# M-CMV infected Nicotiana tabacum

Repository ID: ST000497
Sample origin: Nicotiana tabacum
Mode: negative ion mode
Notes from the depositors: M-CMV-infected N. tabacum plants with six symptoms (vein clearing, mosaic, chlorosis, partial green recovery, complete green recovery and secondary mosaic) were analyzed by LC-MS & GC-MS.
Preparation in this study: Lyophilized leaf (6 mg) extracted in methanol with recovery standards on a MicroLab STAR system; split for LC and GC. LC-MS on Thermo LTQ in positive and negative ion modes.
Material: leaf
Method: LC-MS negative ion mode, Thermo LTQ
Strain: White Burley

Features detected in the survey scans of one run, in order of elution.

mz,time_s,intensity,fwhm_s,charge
366.3,243,5.5e2,5,-
326.2,244,1.3e3,6,-
303.3,244,8.2e2,2,-
577.4,244,6.9e2,9,-
613.6,244,5.8e2,3,-
464.4,244,5.4e2,12,-
388.3,244,5.2e2,13,-
96.1,244,1.1e3,9,-
278.3,244,7.2e2,40,-
434.9,244,7.0e2,2,-
370.4,244,6.4e2,12,-
304.1,244,5.9e2,2,-
492.7,244,5.2e2,3,-
335.3,245,2.0e3,2,1
271.2,245,1.4e3,7,-
339.3,245,1.1e3,9,-
272.2,245,8.1e2,5,-
357.4,245,7.4e2,6,-
282.2,245,7.1e2,12,-
652.4,245,5.7e2,4,-
492.2,245,5.0e2,2,-
325.3,245,1.7e3,10,-
364.3,245,6.6e2,10,-
407.1,245,6.0e2,4,-
632.0,245,5.1e2,5,-
334.9,246,9.2e2,8,-
914.4,246,8.6e2,5,-
655.4,246,6.9e2,4,-
766.3,246,6.7e2,7,-
342.4,246,6.7e2,4,-
382.3,246,6.4e2,3,-
228.3,246,1.0e3,4,-
294.3,246,9.6e2,2,-
470.4,246,9.5e2,14,-
422.1,246,6.1e2,2,-
462.4,246,5.4e2,6,-
559.5,246,5.1e2,5,-
237.0,247,9.8e2,20,-
478.2,247,9.6e2,3,-
472.4,247,9.3e2,5,-
521.3,247,8.7e2,3,-
344.6,247,8.2e2,9,-
480.3,247,7.4e2,8,-
473.3,247,7.0e2,11,-
554.4,247,6.9e2,4,-
258.6,247,6.4e2,5,-
479.2,247,5.7e2,20,-
493.4,247,1.1e3,4,-
292.7,247,8.3e2,4,-
635.5,247,8.1e2,3,-
376.3,247,8.1e2,4,-
714.9,247,7.4e2,4,-
587.0,247,6.4e2,3,-
361.2,247,6.3e2,16,-
511.0,247,6.0e2,3,-
624.8,247,5.4e2,4,-
345.2,248,1.6e3,5,-
615.4,248,1.5e3,3,1
841.4,248,1.4e3,7,-
712.5,248,1.2e3,5,-
280.5,248,9.6e2,5,-
108.3,248,8.0e2,5,-
146.0,248,5.4e3,72,-
263.2,248,2.3e3,2,-
733.1,248,1.2e3,2,-
961.4,248,1.2e3,2,-
477.3,248,6.5e2,15,-
443.1,248,5.4e2,16,-
317.2,249,3.7e3,2,-
205.1,249,1.5e3,6,-
218.0,249,1.2e3,2,-
401.1,249,1.0e3,6,-
491.2,249,9.6e2,3,-
532.8,249,9.5e2,11,-
903.7,249,8.1e2,3,-
260.3,249,7.0e2,4,-
735.0,249,5.0e2,5,-
449.1,249,4.4e3,2,-
459.3,249,1.8e3,4,1
827.3,249,1.5e3,2,1
447.3,249,1.0e3,7,-
316.0,249,6.9e2,5,-
808.8,249,6.4e2,7,-
202.1,249,5.6e2,5,-
545.4,249,5.3e2,4,-
874.4,249,5.1e2,2,-
508.5,249,5.0e2,7,-
654.1,250,5.3e3,2,-
365.1,250,3.3e3,2,1
297.2,250,3.1e3,2,1
390.1,250,2.2e3,2,-
699.4,250,1.6e3,2,-
132.1,250,1.5e3,50,-
367.2,250,1.3e3,4,-
341.2,250,1.1e3,6,-
721.6,250,1.1e3,2,-
353.1,250,8.9e2,14,-
715.1,250,7.2e2,6,-
989.1,250,5.3e2,6,-
741.6,250,5.3e2,4,-
423.2,250,5.3e2,15,-
154.3,250,3.6e3,2,-
432.8,250,2.2e3,3,1
455.2,250,1.3e3,6,-
295.3,250,1.0e3,2,-
471.1,250,8.0e2,2,-
925.4,250,7.9e2,3,-
456.2,250,7.0e2,5,-
821.4,250,6.7e2,5,-
782.6,250,5.9e2,4,1
557.9,250,5.3e2,5,-
691.4,250,5.1e2,4,-
803.4,250,2.1e3,5,1
579.4,250,9.7e2,2,-
294.2,250,8.8e2,2,-
259.1,250,8.4e2,5,-
252.2,250,7.2e2,8,-
617.4,250,7.1e2,2,-
473.4,250,6.8e2,10,-
649.6,250,6.6e2,4,-
414.9,250,6.3e2,6,-
731.3,250,6.1e2,5,-
543.3,250,5.8e2,3,-
502.4,250,5.5e2,9,-
768.1,251,4.6e3,2,-
144.3,251,2.3e3,11,-
489.3,251,1.7e3,3,-
577.3,251,8.4e2,3,-
314.4,251,7.4e2,5,-
569.3,251,6.5e2,8,-
544.3,251,5.6e2,7,-
646.3,251,5.2e2,4,-
275.2,251,5.5e3,2,1
336.2,251,3.6e3,2,-
323.3,251,1.5e3,3,-
943.3,251,9.9e2,6,1
541.3,251,9.2e2,2,-
405.3,251,8.5e2,5,-
552.5,251,5.6e2,2,-
644.9,251,5.3e2,5,-
618.7,251,5.1e2,4,-
96.3,252,1.5e3,9,-
421.2,252,7.2e2,5,-
762.7,252,6.4e2,5,-
529.6,252,6.2e2,4,-
599.5,252,6.2e2,5,-
623.3,252,6.1e2,7,-
562.3,252,5.5e2,5,-
287.2,252,9.1e2,3,-
484.1,252,6.4e2,3,-
570.3,252,5.3e2,10,-
427.4,253,1.5e3,3,-
428.5,253,8.2e2,3,-
973.8,253,6.2e2,2,-
356.3,253,6.6e2,3,-
490.5,253,6.5e2,12,-
361.2,253,6.0e2,11,-
394.3,253,5.9e2,6,-
753.2,254,2.5e3,3,1
417.1,254,9.9e2,2,-
332.6,254,9.5e2,4,-
467.3,254,9.1e2,5,-
605.4,254,7.7e2,5,-
627.0,254,6.8e2,5,-
418.2,254,6.3e2,17,-
289.1,254,5.3e2,6,-
474.1,254,2.2e3,1,1
425.1,254,1.4e3,2,-
476.2,254,7.9e2,8,-
387.1,254,6.4e2,5,-
477.3,254,6.0e2,9,-
463.1,254,5.8e2,9,-
309.2,254,5.5e2,8,-
667.2,254,5.4e2,9,-
604.4,254,5.3e2,5,-
273.1,255,2.5e3,3,1
236.2,255,2.0e3,3,-
371.2,255,9.1e2,6,-
486.8,255,7.8e2,2,-
743.4,255,6.0e2,3,-
357.3,255,7.0e2,5,-
597.3,255,5.0e2,4,-
821.3,256,1.3e3,2,1
272.5,256,1.2e3,5,-
356.6,256,1.2e3,4,-
456.6,256,6.2e2,10,-
426.3,256,6.1e2,7,-
380.3,256,5.7e2,9,-
437.0,256,5.0e2,6,-
835.3,256,3.4e3,2,1
419.1,256,6.6e2,13,-
358.3,256,6.5e2,2,-
507.2,256,5.8e2,10,-
335.2,257,1.6e3,4,-
531.3,257,1.3e3,4,-
618.4,257,9.0e2,4,-
873.2,257,8.9e2,10,-
487.4,257,8.3e2,2,-
370.5,257,7.9e2,13,-
334.6,257,7.4e2,8,-
